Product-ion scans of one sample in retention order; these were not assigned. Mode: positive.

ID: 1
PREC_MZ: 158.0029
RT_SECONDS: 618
76.934, 33; 78.998, 164; 97.008, 678; 106.992, 541; 112.076, 37; 112.113, 36; 120.024, 82; 125.003, 1000; 130.008, 177; 130.065, 35
138.123, 31; 141.018, 66; 148.019, 209; 158.003, 40

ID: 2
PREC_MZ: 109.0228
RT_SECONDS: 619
67.055, 969; 68.050, 609; 72.938, 1000; 87.005, 940

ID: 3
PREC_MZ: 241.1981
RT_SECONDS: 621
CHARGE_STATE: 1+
67.055, 31; 75.027, 397; 93.037, 1000; 115.058, 58; 116.053, 212; 200.201, 44; 241.198, 270

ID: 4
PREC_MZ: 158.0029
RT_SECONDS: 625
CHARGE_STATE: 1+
55.935, 45; 58.066, 37; 60.987, 38; 68.941, 61; 78.998, 147; 97.008, 752; 106.992, 416; 112.076, 38; 117.959, 40; 120.024, 119
125.003, 1000; 130.008, 158; 141.018, 50; 148.019, 188

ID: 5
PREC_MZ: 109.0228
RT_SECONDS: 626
67.055, 899; 68.050, 1000; 72.938, 578; 87.005, 625; 90.948, 501

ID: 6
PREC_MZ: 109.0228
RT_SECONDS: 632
67.055, 1000; 68.050, 753; 72.938, 639; 87.005, 479; 102.890, 390

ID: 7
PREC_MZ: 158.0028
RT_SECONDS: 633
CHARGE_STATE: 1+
55.935, 83; 56.050, 43; 58.066, 39; 67.951, 87; 78.998, 164; 97.008, 707; 106.992, 478; 112.112, 48; 117.960, 42; 120.024, 101
125.003, 1000; 130.008, 172; 141.018, 89; 148.018, 212

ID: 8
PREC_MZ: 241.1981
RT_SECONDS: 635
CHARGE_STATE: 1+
57.071, 56; 75.027, 387; 88.076, 31; 93.037, 1000; 115.058, 50; 116.053, 266; 200.201, 248; 213.167, 43; 241.198, 334

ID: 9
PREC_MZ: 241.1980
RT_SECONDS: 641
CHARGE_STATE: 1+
55.055, 37; 57.071, 64; 62.991, 38; 75.027, 353; 93.037, 1000; 115.058, 66; 116.053, 198; 200.201, 174; 241.198, 273

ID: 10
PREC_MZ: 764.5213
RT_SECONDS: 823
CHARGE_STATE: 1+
55.055, 343; 57.071, 1000; 67.055, 927; 71.086, 514; 79.055, 440; 81.071, 493; 86.097, 392; 91.055, 579; 93.070, 315; 95.086, 449
105.070, 257; 184.073, 545; 623.504, 671; 764.513, 565

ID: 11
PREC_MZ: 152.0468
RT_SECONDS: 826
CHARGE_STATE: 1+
78.999, 72; 88.005, 707; 97.010, 264; 100.015, 79; 111.021, 1000; 113.964, 35; 115.964, 500; 116.972, 87; 133.975, 191; 138.980, 131
139.988, 42

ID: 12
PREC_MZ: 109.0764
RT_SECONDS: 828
55.935, 23; 68.050, 46; 70.943, 21; 72.938, 32; 84.916, 20; 87.005, 23; 90.948, 31; 109.076, 1000

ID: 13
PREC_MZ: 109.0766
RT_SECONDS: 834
50.052, 15; 68.050, 50; 72.938, 38; 82.881, 16; 87.005, 24; 92.105, 16; 109.077, 1000

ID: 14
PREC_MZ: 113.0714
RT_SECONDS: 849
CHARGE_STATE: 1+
58.066, 1000; 69.071, 340; 69.961, 267; 70.066, 549; 79.055, 511; 96.045, 442

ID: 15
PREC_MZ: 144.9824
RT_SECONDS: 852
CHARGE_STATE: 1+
62.930, 636; 103.956, 143; 121.967, 1000; 144.982, 234

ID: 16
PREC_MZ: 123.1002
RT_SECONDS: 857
81.070, 9; 83.061, 15; 114.069, 9; 123.100, 1000

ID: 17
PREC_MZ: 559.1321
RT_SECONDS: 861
69.005, 18; 69.008, 19; 119.110, 20; 132.958, 19; 382.397, 18; 467.427, 21; 559.133, 1000

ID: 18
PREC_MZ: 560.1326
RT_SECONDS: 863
69.071, 11; 175.816, 12; 351.388, 14; 506.788, 14; 560.133, 1000

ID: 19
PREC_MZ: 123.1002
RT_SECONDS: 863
81.071, 8; 82.053, 9; 83.061, 21; 123.100, 1000

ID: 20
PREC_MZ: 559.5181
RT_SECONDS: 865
55.016, 16; 60.964, 16; 81.932, 19; 195.096, 18; 206.001, 19; 559.518, 1000

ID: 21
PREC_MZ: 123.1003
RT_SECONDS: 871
53.913, 5; 80.058, 8; 82.066, 10; 83.061, 22; 123.100, 1000

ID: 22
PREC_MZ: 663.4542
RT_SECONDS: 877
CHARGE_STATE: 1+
57.071, 1000; 91.055, 44; 147.117, 54; 251.047, 117; 327.078, 719; 383.141, 320; 439.204, 649; 495.267, 844; 551.329, 63; 607.392, 120
663.455, 998

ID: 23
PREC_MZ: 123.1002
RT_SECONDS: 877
80.058, 10; 82.054, 6; 82.066, 8; 83.061, 22; 123.100, 1000

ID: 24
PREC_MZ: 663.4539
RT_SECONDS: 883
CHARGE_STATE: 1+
57.071, 1000; 91.055, 77; 147.117, 56; 251.047, 122; 327.078, 793; 383.141, 311; 439.203, 754; 495.266, 927; 551.329, 67; 607.391, 80
663.454, 814

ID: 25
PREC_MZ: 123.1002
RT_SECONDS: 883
82.066, 7; 83.061, 20; 123.100, 1000

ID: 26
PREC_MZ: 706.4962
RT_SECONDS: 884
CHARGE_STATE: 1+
53.921, 72; 57.071, 958; 184.073, 74; 219.049, 69; 327.079, 596; 383.142, 265; 386.182, 73; 425.458, 74; 439.203, 470; 495.266, 1000
551.327, 217; 663.455, 755; 665.444, 74; 706.496, 400

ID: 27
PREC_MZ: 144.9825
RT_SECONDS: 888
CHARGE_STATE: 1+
62.930, 614; 103.956, 145; 121.967, 1000; 144.982, 215

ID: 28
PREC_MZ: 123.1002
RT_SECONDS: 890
80.059, 8; 82.053, 11; 82.066, 8; 83.061, 19; 108.077, 6; 123.100, 1000

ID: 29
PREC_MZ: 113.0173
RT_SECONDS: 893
58.066, 1000; 60.950, 261; 66.015, 268; 82.880, 282; 83.061, 641

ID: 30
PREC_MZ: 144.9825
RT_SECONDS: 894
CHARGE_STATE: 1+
62.930, 644; 68.920, 38; 103.956, 153; 121.967, 1000; 144.982, 275

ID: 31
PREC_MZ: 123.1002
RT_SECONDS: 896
82.053, 7; 82.066, 11; 83.061, 21; 123.100, 1000

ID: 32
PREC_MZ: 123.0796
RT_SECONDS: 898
80.059, 318; 82.053, 404; 82.066, 363; 83.061, 1000

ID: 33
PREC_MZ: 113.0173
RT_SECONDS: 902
58.066, 1000; 83.061, 998

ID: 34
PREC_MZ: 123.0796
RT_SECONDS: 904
61.092, 270; 80.058, 346; 82.053, 585; 82.066, 316; 83.061, 1000

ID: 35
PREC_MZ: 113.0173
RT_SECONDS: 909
58.066, 555; 68.963, 314; 83.061, 1000

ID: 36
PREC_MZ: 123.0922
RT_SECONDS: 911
82.053, 211; 82.058, 34; 82.066, 31; 83.061, 94; 123.092, 1000

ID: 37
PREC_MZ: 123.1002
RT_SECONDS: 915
82.053, 14; 82.066, 9; 83.061, 17; 123.100, 1000

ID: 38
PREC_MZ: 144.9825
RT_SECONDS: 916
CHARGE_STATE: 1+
58.993, 36; 62.930, 680; 103.956, 142; 121.967, 1000; 144.983, 256

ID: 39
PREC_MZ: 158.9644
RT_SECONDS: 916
72.045, 83; 72.082, 56; 90.977, 1000

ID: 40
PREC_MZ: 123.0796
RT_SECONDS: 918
80.058, 189; 82.053, 1000; 82.066, 303; 83.061, 533

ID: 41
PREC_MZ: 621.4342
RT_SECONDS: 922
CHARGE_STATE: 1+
101.070, 58; 164.921, 175; 177.864, 52; 225.248, 59; 249.111, 320; 621.434, 1000

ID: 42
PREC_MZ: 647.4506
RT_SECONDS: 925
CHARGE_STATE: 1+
142.939, 36; 164.138, 28; 164.921, 136; 191.205, 29; 232.909, 78; 249.109, 165; 268.009, 31; 328.978, 31; 358.703, 35; 647.449, 1000

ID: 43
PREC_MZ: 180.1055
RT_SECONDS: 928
57.936, 31; 60.082, 347; 78.986, 22; 96.996, 375; 115.006, 31; 116.973, 126; 120.012, 68; 139.988, 82; 180.105, 1000

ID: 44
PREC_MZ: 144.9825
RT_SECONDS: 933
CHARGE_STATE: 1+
62.930, 702; 103.957, 144; 121.967, 1000; 144.983, 239

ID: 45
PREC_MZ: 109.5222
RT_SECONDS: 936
52.918, 701; 68.051, 1000; 88.043, 711

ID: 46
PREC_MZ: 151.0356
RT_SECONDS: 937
87.005, 276; 88.005, 794; 97.010, 422; 110.021, 145; 111.021, 921; 112.967, 92; 113.964, 518; 115.965, 1000; 116.972, 173; 128.020, 115
131.975, 169; 133.975, 293; 138.980, 265; 139.988, 85

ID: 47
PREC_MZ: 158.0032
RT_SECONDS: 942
55.935, 341; 72.938, 48; 78.998, 215; 97.008, 613; 106.993, 479; 112.113, 48; 117.960, 78; 120.024, 98; 125.003, 1000; 128.951, 77
130.008, 150; 146.962, 52; 148.019, 128; 158.003, 46

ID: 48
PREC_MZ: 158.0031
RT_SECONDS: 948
55.935, 541; 72.938, 83; 78.998, 173; 90.948, 44; 97.008, 656; 106.993, 529; 120.024, 58; 125.003, 1000; 128.951, 140; 130.008, 100
135.946, 91; 146.962, 91; 148.019, 112; 153.956, 50

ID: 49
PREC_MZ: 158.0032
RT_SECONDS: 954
55.935, 676; 72.938, 117; 78.998, 218; 88.969, 43; 90.948, 57; 97.008, 658; 106.993, 480; 125.003, 1000; 128.951, 165; 130.008, 65
135.946, 79; 146.962, 90; 148.019, 86; 153.956, 43

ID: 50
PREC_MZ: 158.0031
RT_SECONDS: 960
55.935, 824; 72.938, 169; 78.998, 189; 90.948, 61; 97.008, 644; 106.993, 544; 125.003, 1000; 125.961, 60; 128.951, 189; 130.008, 65
135.945, 100; 146.961, 134; 148.019, 84; 153.956, 68

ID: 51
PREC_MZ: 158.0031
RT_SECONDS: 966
55.935, 946; 72.938, 139; 78.998, 199; 90.949, 71; 97.008, 674; 106.993, 476; 107.951, 57; 117.960, 51; 125.003, 1000; 125.961, 69
128.951, 232; 135.946, 112; 146.962, 162; 153.956, 85

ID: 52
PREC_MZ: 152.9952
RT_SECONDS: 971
55.055, 41; 70.943, 1000; 83.050, 44; 88.953, 204; 111.969, 763; 129.979, 274

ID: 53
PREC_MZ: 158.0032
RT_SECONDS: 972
55.935, 892; 72.938, 168; 78.998, 183; 88.969, 53; 90.948, 110; 97.008, 618; 106.993, 493; 107.951, 59; 125.003, 1000; 125.961, 58
128.951, 258; 135.946, 127; 146.962, 163; 153.956, 80

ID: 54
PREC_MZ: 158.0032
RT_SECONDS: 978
55.935, 903; 72.938, 196; 78.998, 154; 88.969, 62; 90.948, 93; 97.008, 639; 106.993, 486; 107.951, 60; 111.969, 83; 125.003, 1000
128.951, 256; 135.946, 131; 146.962, 160; 153.956, 100

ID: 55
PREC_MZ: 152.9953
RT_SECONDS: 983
55.055, 46; 70.943, 1000; 83.050, 39; 88.953, 271; 106.963, 31; 111.969, 862; 129.979, 333

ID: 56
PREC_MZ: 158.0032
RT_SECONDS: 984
55.935, 832; 70.943, 52; 72.938, 189; 78.998, 170; 90.948, 91; 97.008, 612; 106.993, 522; 111.969, 99; 125.003, 1000; 125.961, 53
128.951, 196; 135.946, 101; 146.962, 143; 153.956, 79

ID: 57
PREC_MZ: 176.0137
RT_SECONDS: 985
55.935, 612; 72.938, 103; 78.998, 105; 88.969, 72; 90.948, 73; 97.008, 470; 106.992, 456; 125.003, 1000; 128.951, 323; 135.946, 159
146.962, 235; 153.956, 106; 158.003, 229; 176.014, 122

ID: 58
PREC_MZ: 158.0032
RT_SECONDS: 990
55.935, 819; 70.943, 59; 72.938, 119; 78.998, 177; 90.948, 104; 97.008, 607; 106.992, 483; 111.969, 96; 125.003, 1000; 125.961, 61
128.951, 202; 135.946, 119; 146.962, 135; 153.956, 75

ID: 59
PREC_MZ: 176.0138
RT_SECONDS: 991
55.935, 563; 72.938, 104; 78.998, 105; 88.969, 112; 97.008, 462; 106.993, 459; 125.003, 1000; 125.962, 76; 128.951, 353; 135.946, 180
146.962, 237; 153.956, 130; 158.003, 261; 176.014, 124

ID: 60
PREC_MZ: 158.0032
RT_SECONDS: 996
55.935, 724; 70.943, 86; 72.938, 115; 78.998, 149; 88.969, 60; 90.948, 75; 97.008, 569; 106.992, 466; 111.969, 101; 125.003, 1000
128.951, 175; 135.946, 102; 146.961, 110; 153.956, 76

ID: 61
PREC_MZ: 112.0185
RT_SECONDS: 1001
55.043, 102; 55.055, 168; 59.931, 324; 67.055, 136; 70.066, 202; 70.943, 1000; 88.953, 393; 89.003, 320; 98.008, 151

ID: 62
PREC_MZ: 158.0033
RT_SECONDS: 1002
55.935, 608; 70.943, 73; 72.938, 101; 78.998, 167; 90.948, 58; 97.008, 679; 106.993, 507; 111.969, 110; 125.003, 1000; 128.951, 189
129.980, 51; 135.946, 90; 146.962, 115; 153.957, 54

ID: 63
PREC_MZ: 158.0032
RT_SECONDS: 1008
55.935, 601; 70.943, 77; 72.938, 108; 78.998, 166; 88.969, 51; 90.948, 65; 97.008, 594; 106.993, 456; 111.969, 113; 125.003, 1000
128.951, 153; 135.946, 100; 146.962, 114; 153.956, 55

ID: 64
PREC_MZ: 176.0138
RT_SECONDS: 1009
55.935, 583; 72.938, 91; 78.998, 99; 88.969, 97; 97.008, 452; 106.993, 468; 125.003, 1000; 125.962, 80; 128.951, 361; 135.946, 190
146.961, 247; 153.956, 108; 158.003, 258; 176.014, 112

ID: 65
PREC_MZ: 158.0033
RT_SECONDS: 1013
55.935, 597; 70.943, 83; 72.938, 89; 78.998, 173; 90.948, 53; 97.008, 660; 106.993, 472; 111.969, 133; 125.003, 1000; 128.951, 157
129.979, 51; 135.946, 87; 146.962, 95; 153.956, 62

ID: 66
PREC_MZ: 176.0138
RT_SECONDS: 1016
55.935, 538; 72.938, 86; 78.998, 119; 88.969, 92; 97.008, 434; 106.993, 498; 125.003, 1000; 125.962, 63; 128.951, 315; 135.946, 147
146.962, 206; 153.956, 99; 158.003, 252; 176.014, 135

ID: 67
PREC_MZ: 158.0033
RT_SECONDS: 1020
55.935, 602; 70.943, 74; 72.938, 121; 78.998, 148; 88.969, 63; 90.948, 62; 97.008, 588; 106.993, 444; 111.969, 127; 125.003, 1000
128.951, 161; 135.945, 90; 146.962, 114; 153.956, 62

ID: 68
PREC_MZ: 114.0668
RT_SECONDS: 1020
72.938, 1000; 90.948, 296; 108.959, 59; 114.067, 156

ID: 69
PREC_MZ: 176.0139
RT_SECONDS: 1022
55.935, 570; 72.938, 88; 78.998, 116; 88.969, 89; 97.008, 507; 106.993, 488; 125.003, 1000; 125.961, 72; 128.951, 343; 135.946, 158
146.962, 210; 153.956, 127; 158.003, 233; 176.014, 99

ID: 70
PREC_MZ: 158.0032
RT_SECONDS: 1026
55.935, 529; 70.943, 104; 72.938, 96; 78.998, 148; 88.953, 53; 90.949, 63; 97.008, 621; 106.993, 442; 111.969, 153; 125.003, 1000
128.951, 140; 129.979, 58; 135.946, 78; 146.961, 111

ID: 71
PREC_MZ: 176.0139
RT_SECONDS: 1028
55.935, 511; 78.998, 115; 88.969, 76; 90.948, 67; 97.008, 449; 106.993, 501; 125.003, 1000; 125.962, 66; 128.951, 303; 135.946, 134
146.962, 222; 153.956, 91; 158.003, 238; 176.014, 124

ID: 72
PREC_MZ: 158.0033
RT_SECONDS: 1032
54.948, 58; 55.935, 541; 70.943, 73; 72.938, 89; 78.998, 146; 90.948, 51; 97.008, 568; 106.993, 489; 111.969, 153; 125.003, 1000
128.951, 142; 135.945, 78; 146.962, 85; 153.956, 58

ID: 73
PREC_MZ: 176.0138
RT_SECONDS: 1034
55.935, 491; 72.938, 96; 78.998, 96; 88.969, 86; 97.008, 432; 106.993, 495; 125.003, 1000; 125.962, 76; 128.951, 284; 135.946, 134
146.962, 225; 153.956, 88; 158.003, 244; 176.014, 138

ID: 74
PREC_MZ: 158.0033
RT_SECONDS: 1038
54.948, 57; 55.935, 574; 70.943, 107; 72.938, 90; 78.998, 166; 97.008, 663; 106.993, 450; 111.969, 150; 125.003, 1000; 128.951, 150
129.979, 64; 135.945, 84; 146.961, 108; 153.956, 51

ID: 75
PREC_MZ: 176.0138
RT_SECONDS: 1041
55.935, 523; 72.938, 75; 78.998, 114; 88.969, 97; 90.949, 64; 97.008, 444; 106.992, 491; 125.003, 1000; 128.951, 292; 135.946, 147
146.961, 203; 153.956, 83; 158.003, 246; 176.014, 135

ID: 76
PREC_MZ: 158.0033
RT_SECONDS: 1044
53.040, 54; 55.935, 585; 70.943, 100; 72.938, 91; 78.998, 163; 88.953, 60; 97.008, 657; 106.993, 486; 111.969, 168; 125.003, 1000
128.951, 151; 135.946, 94; 146.962, 105; 153.956, 61

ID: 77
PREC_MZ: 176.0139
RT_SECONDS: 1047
55.935, 584; 72.938, 78; 78.998, 112; 88.969, 73; 97.008, 417; 106.993, 526; 125.003, 1000; 125.962, 76; 128.951, 335; 135.946, 142
146.962, 247; 153.957, 93; 158.003, 244; 176.014, 136

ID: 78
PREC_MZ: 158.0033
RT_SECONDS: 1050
54.948, 66; 55.935, 450; 70.943, 85; 72.938, 73; 78.998, 177; 90.948, 59; 97.008, 588; 106.993, 459; 111.969, 170; 125.003, 1000
128.951, 148; 129.979, 65; 135.946, 87; 146.962, 99

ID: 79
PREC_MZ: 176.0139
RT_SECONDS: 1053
55.935, 544; 72.938, 87; 78.998, 97; 88.969, 96; 97.008, 426; 106.993, 486; 125.003, 1000; 125.961, 92; 128.951, 332; 135.946, 131
146.962, 240; 153.956, 91; 158.003, 221; 176.014, 139

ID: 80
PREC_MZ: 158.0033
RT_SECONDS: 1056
54.948, 62; 55.935, 496; 70.943, 91; 72.938, 70; 78.998, 157; 88.953, 58; 97.008, 630; 106.993, 489; 111.969, 154; 125.003, 1000
128.951, 125; 129.979, 80; 135.946, 85; 146.962, 89

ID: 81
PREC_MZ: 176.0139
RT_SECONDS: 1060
55.935, 486; 72.938, 97; 78.998, 92; 88.969, 88; 90.948, 68; 97.008, 440; 106.993, 468; 125.003, 1000; 128.951, 303; 135.945, 129
146.962, 202; 153.956, 109; 158.003, 243; 176.014, 95

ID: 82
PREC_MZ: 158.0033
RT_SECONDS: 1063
53.040, 55; 54.948, 64; 55.935, 421; 70.943, 113; 72.938, 72; 78.998, 141; 97.008, 628; 106.993, 450; 111.969, 158; 125.003, 1000
128.951, 119; 129.979, 59; 135.946, 81; 146.962, 97

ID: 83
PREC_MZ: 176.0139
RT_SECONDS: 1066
55.935, 474; 72.938, 65; 78.998, 111; 88.969, 105; 97.008, 455; 106.993, 485; 125.003, 1000; 125.961, 66; 128.951, 351; 135.946, 131
146.962, 242; 153.956, 93; 158.003, 241; 176.014, 140

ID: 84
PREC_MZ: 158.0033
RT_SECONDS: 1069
54.948, 55; 55.935, 497; 70.943, 81; 72.938, 82; 78.998, 145; 88.953, 60; 97.008, 619; 106.993, 468; 111.969, 142; 125.003, 1000
128.951, 119; 129.979, 59; 135.946, 70; 146.962, 84

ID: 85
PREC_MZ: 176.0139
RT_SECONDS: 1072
55.935, 525; 72.938, 72; 78.998, 109; 88.969, 78; 90.949, 59; 97.008, 463; 106.993, 512; 125.003, 1000; 128.951, 332; 135.946, 141
146.962, 213; 153.956, 94; 158.003, 264; 176.014, 117

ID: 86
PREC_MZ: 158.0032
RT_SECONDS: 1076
54.948, 69; 55.935, 518; 70.943, 107; 72.938, 102; 78.998, 141; 97.008, 653; 106.993, 481; 111.969, 135; 125.003, 1000; 128.951, 124
129.979, 61; 135.945, 82; 146.961, 99; 153.956, 64

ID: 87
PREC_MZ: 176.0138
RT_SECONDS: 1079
55.935, 448; 72.938, 59; 78.998, 124; 88.969, 73; 97.008, 421; 106.993, 438; 125.003, 1000; 125.961, 61; 128.951, 273; 135.946, 122
146.962, 171; 153.956, 67; 158.003, 236; 176.014, 113

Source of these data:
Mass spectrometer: Q Exactive
Preparation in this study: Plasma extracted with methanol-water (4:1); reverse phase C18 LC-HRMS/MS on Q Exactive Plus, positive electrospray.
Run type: pooled QC
Method: C18 positive, Q Exactive Plus
Title: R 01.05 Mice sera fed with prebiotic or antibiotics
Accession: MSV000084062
